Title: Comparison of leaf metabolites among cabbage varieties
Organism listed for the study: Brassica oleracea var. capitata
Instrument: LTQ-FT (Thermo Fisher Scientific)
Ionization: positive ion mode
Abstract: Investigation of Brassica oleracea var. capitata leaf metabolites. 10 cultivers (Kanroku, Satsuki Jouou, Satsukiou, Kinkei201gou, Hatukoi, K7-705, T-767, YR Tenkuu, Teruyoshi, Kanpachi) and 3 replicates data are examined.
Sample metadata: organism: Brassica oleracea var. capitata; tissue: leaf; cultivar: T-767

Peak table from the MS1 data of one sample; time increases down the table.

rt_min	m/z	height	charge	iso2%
30.61	382.029	2.2e4	-	-
30.61	380.036	1.5e4	-	-
30.61	142.097	1.2e4	-	-
30.61	1123.718	1.1e4	-	-
30.61	1102.735	9.8e3	-	-
30.66	224.185	2.1e4	-	-
30.70	198.185	1.2e4	-	-
30.75	540.632	8.0e3	-	-
30.75	611.265	5.3e3	-	-
30.78	381.035	3.0e4	-	-
30.81	810.452	1.0e4	-	-
30.81	1133.739	9.3e3	-	-
30.84	551.351	2.6e4	-	-
30.84	607.264	1.7e4	-	-
30.84	811.899	1.5e4	-	-
30.84	1126.684	9.7e3	-	-
30.88	195.087	1.0e4	-	-
30.91	308.000	1.8e4	-	-
30.91	377.047	7.1e3	-	-
30.96	309.997	1.6e4	-	-
30.96	610.295	1.4e4	-	-
31.03	540.593	1.1e4	-	-
31.03	195.088	7.4e3	-	-
31.06	1118.764	1.2e4	-	-
31.06	199.029	1.1e4	-	-
31.09	381.035	2.9e4	-	-
31.09	382.029	2.2e4	-	-
31.16	811.876	9.1e3	-	-
31.16	377.053	4.9e3	-	-
31.19	811.440	7.5e3	-	-
31.23	249.206	2.2e4	-	-
31.23	540.938	1.3e4	-	-
31.26	381.035	3.2e4	-	-
31.26	1495.733	1.6e4	-	-
31.26	236.185	1.2e4	-	-
31.29	1104.705	8.8e3	-	-
31.29	540.925	6.6e3	-	-
31.33	198.185	1.1e4	-	-
31.36	308.000	1.7e4	-	-
31.36	610.295	1.1e4	-	-
31.39	469.339	9.5e3	-	-
31.39	612.229	5.6e3	-	-
31.42	249.206	1.8e4	-	-
31.42	1101.764	8.5e3	-	-
31.42	469.347	8.4e3	-	-
31.49	223.613	1.4e4	-	-
31.52	495.114	2.0e4	-	-
31.56	224.185	1.9e4	-	-
31.56	493.117	1.3e4	-	-
31.56	843.453	1.3e4	-	-
31.59	540.604	1.4e4	-	-
31.62	810.954	1.1e4	-	-
31.62	469.360	7.3e3	-	-
31.66	1124.599	1.0e4	-	-
31.66	143.118	9.6e3	-	-
31.66	376.021	5.6e3	-	-
31.69	315.093	1.9e4	-	-
31.69	378.017	6.6e3	-	-
31.72	541.280	3.8e4	-	-
31.72	610.260	2.8e4	-	-
31.75	540.939	1.4e4	-	-
31.82	288.289	2.8e4	-	-
31.82	223.616	1.5e4	-	-
31.85	235.173	8.6e3	-	-
31.85	142.097	8.4e3	-	-
31.95	1123.751	8.4e3	-	-
31.99	1495.726	1.8e4	-	-
32.02	551.351	3.0e4	-	-
32.02	1118.764	1.1e4	-	-
32.05	609.234	1.2e4	-	-
32.09	249.206	2.9e4	-	-
32.12	198.185	1.2e4	-	-
32.15	241.074	1.0e4	-	-
32.18	382.029	2.1e4	-	-
32.22	541.280	3.2e4	-	-
32.22	381.035	3.1e4	-	-
32.22	1146.752	1.4e4	-	-
32.22	223.619	1.0e4	-	-
32.29	380.041	1.1e4	-	-
32.32	224.185	1.5e4	-	-
32.35	811.400	2.6e4	-	-
32.35	610.274	2.4e4	1	-
32.38	469.347	1.2e4	-	-
32.38	1133.738	1.1e4	-	-
32.42	199.029	1.0e4	-	-
32.42	810.954	9.6e3	-	-
32.52	1141.659	9.1e3	-	-
32.52	142.097	7.6e3	-	-
32.62	224.185	1.5e4	-	-
32.65	540.621	5.4e3	-	-
32.69	810.453	1.2e4	-	-
32.69	1119.796	6.2e3	-	-
32.75	381.035	2.9e4	-	-
32.75	249.206	1.8e4	-	-
32.75	315.093	1.5e4	-	-
32.75	143.118	1.0e4	-	-
32.75	1119.769	9.4e3	-	-
32.75	811.439	8.4e3	-	-
32.75	726.345	8.2e3	-	-
32.78	610.274	1.9e4	-	-
32.78	309.997	1.5e4	-	-
32.78	611.262	1.0e4	-	-
32.82	811.876	7.9e3	-	-
32.82	1118.790	6.3e3	-	-
32.82	1101.763	6.2e3	-	-
32.85	377.047	7.1e3	-	-
32.88	315.093	1.3e4	-	-
32.88	267.236	1.0e4	-	-
32.92	199.029	1.1e4	-	-
32.95	540.604	1.4e4	-	-
32.98	223.613	5.9e3	-	-
33.02	381.027	5.7e3	-	-
33.02	235.186	4.6e3	-	-
33.05	382.029	2.1e4	-	-
33.05	1123.718	1.1e4	-	-
33.12	1118.645	2.1e4	-	-
33.12	726.376	8.3e3	-	-
33.15	143.118	1.2e4	-	-
33.15	1124.723	7.9e3	-	-
33.18	811.903	1.3e4	-	-
33.25	812.417	1.2e4	-	-
33.28	610.273	2.4e4	-	-
33.28	726.345	1.0e4	-	-
33.31	495.114	2.0e4	-	-
33.31	308.000	1.9e4	-	-
33.31	391.284	1.1e4	-	-
33.31	241.074	6.7e3	-	-
33.38	381.035	3.7e4	-	-
33.38	249.206	2.0e4	-	-
33.38	224.185	1.8e4	-	-
33.38	1118.763	8.9e3	1	-
33.41	579.269	8.2e3	-	-
33.45	380.037	1.8e4	-	-
33.45	810.954	9.5e3	-	-
33.48	316.284	4.3e4	-	-
33.51	811.440	1.1e4	-	-
33.51	377.048	7.5e3	-	-
33.55	308.000	1.6e4	-	-
33.55	315.093	1.5e4	-	-
33.55	540.928	9.4e3	-	-
33.58	377.032	1.6e4	-	-
33.58	1104.704	1.3e4	-	-
33.58	143.118	1.1e4	-	-
33.58	198.185	1.1e4	-	-
33.61	612.288	1.4e4	-	-
33.64	1101.733	1.3e4	-	-
33.68	198.185	1.3e4	-	-
33.68	810.453	9.8e3	-	-
33.71	382.029	2.3e4	-	-
33.71	1133.741	1.2e4	-	-
33.71	609.235	1.0e4	-	-
33.74	541.281	2.8e4	-	-
33.74	315.092	2.0e4	-	-
33.74	541.615	1.2e4	-	-
33.74	199.029	8.0e3	-	-
33.78	657.266	1.0e4	-	-
33.81	382.029	2.1e4	-	-
33.81	1118.761	8.8e3	-	-
33.81	1102.738	7.1e3	-	-
33.93	541.281	3.1e4	-	-
33.93	308.000	1.5e4	-	-
33.93	309.997	1.4e4	-	-
33.93	1102.621	1.1e4	-	-
33.93	540.927	8.0e3	-	-
33.96	1141.656	1.1e4	-	-
34.06	352.248	3.0e4	-	-
34.06	352.243	2.8e4	-	-
34.06	540.593	1.2e4	-	-
34.09	381.035	3.1e4	-	-
34.09	382.029	2.3e4	-	-
34.09	611.277	8.8e3	-	-
34.12	1104.704	1.5e4	-	-
34.12	551.331	6.6e3	-	-
34.19	315.093	1.8e4	-	-
34.19	493.116	1.6e4	-	-
34.19	309.997	1.5e4	-	-
34.19	1495.719	1.5e4	-	-
34.19	425.265	7.3e3	-	-
34.22	612.289	1.2e4	-	-
34.25	381.035	3.1e4	-	-
34.25	236.186	1.4e4	-	-
34.25	143.118	1.3e4	-	-
34.28	308.000	1.9e4	-	-
34.28	241.074	1.4e4	-	-
34.32	235.186	6.8e3	-	-
34.35	495.113	1.9e4	-	-
34.35	811.902	1.5e4	-	-
34.35	611.263	9.3e3	-	-
34.35	195.087	6.5e3	-	-
34.42	315.092	1.7e4	-	-
34.48	266.230	1.7e4	-	-
34.48	391.283	7.4e3	-	-
34.52	249.206	2.2e4	-	-
34.52	610.211	1.4e4	-	-
34.52	1123.717	9.9e3	-	-
34.52	142.097	9.6e3	-	-
34.52	195.087	6.3e3	-	-
34.52	381.026	5.8e3	-	-
34.55	1119.649	1.7e4	-	-
34.55	540.939	1.0e4	-	-
